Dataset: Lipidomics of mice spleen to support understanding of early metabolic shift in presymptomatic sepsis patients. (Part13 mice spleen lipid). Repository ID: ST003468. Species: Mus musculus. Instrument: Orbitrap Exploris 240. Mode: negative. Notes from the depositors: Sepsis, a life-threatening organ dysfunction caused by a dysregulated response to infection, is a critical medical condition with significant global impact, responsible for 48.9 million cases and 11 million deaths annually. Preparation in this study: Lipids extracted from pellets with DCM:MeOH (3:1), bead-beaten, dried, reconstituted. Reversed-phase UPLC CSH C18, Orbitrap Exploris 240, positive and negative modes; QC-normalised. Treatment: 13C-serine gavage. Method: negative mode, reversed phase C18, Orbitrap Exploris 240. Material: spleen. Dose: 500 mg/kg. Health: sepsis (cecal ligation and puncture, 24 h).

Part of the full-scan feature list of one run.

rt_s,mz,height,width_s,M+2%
32,219.845,1.3e6,3,-
32,221.842,8.3e5,3,-
33,207.837,1.3e6,3,-
33,205.840,1.2e6,3,-
33,201.802,1.2e6,2,-
33,257.819,7.0e5,2,-
33,255.822,6.9e5,2,-
33,228.846,5.3e5,2,-
33,209.834,4.1e5,3,-
33,244.895,3.2e5,2,-
33,259.816,3.1e5,2,-
33,242.898,4.4e5,2,-
33,230.843,4.0e5,2,-
35,280.952,3.2e5,3,-
35,243.062,2.5e5,3,-
35,241.083,2.0e5,3,-
35,226.966,1.7e5,6,-
36,435.957,3.5e5,2,-
37,221.025,4.4e5,10,-
37,282.989,4.4e5,5,-
38,260.932,2.2e5,5,-
39,339.955,8.4e5,5,12
39,225.008,6.7e5,4,-
39,385.961,5.8e5,5,14
39,225.025,5.7e5,4,-
39,342.992,5.4e5,5,-
39,228.960,4.6e5,6,-
39,219.060,3.7e5,5,-
39,241.039,3.7e5,4,-
39,479.030,2.6e5,3,-
39,387.000,2.2e5,5,-
39,355.009,1.8e5,4,-
39,300.999,1.8e5,5,-
39,262.929,1.7e5,4,-
39,329.927,1.4e6,5,46
39,375.932,1.1e6,5,40
39,535.996,1.0e6,4,31
39,224.027,7.5e5,4,-
39,459.998,5.4e5,4,24
39,384.000,5.3e5,3,11
39,283.006,5.0e5,5,-
39,301.931,4.2e5,5,-
39,230.958,3.2e5,5,-
39,325.017,2.5e5,5,-
39,242.176,2.2e5,4,-
39,456.862,1.7e5,8,-
40,299.935,1.1e6,5,-
40,309.963,7.7e5,5,8
40,282.009,6.3e5,5,-
40,319.080,3.6e5,6,-
40,365.904,4.6e5,5,68
40,289.906,4.2e5,5,76
42,610.015,2.2e5,3,-
42,219.845,3.9e5,4,-
42,439.922,2.6e5,8,-
42,221.842,2.1e5,5,-
42,490.993,2.0e5,4,-
42,401.950,2.0e5,4,-
42,426.952,1.9e5,2,-
42,407.940,1.9e5,3,-
42,207.837,1.8e5,3,-
43,684.034,2.2e5,3,-
43,210.884,1.9e5,5,-
43,261.070,1.9e5,6,-
43,232.764,1.9e5,3,-
44,304.958,3.0e5,5,-
44,433.006,2.7e5,5,-
44,298.047,1.4e6,3,-
44,299.044,1.0e6,3,-
44,323.969,7.6e5,5,67
44,209.155,5.9e5,3,-
44,253.145,5.0e5,3,-
44,351.034,4.0e5,5,-
44,420.250,3.7e5,3,-
44,269.131,2.7e5,5,-
44,374.244,2.5e5,3,-
44,317.037,2.2e5,3,-
44,380.949,1.8e5,3,-
44,488.237,1.7e5,3,-
45,297.107,1.5e6,3,-
45,203.087,8.4e5,5,-
45,240.059,7.7e5,4,-
45,538.061,7.0e5,3,65
45,315.058,6.6e5,4,-
45,226.007,6.5e5,4,-
45,574.038,6.5e5,4,87
45,339.074,6.1e5,3,-
45,338.984,4.1e5,5,-
45,267.002,4.0e5,5,-
45,373.045,3.9e5,3,-
45,339.056,3.8e5,5,-
45,384.950,3.2e5,5,-
45,487.112,3.2e5,3,-
45,381.950,2.9e5,3,-
45,351.074,2.8e5,3,-
45,529.166,2.7e5,3,-
45,429.050,2.5e5,4,-
45,203.074,2.4e5,7,-
45,677.222,2.4e5,3,-
45,378.951,2.4e5,4,-
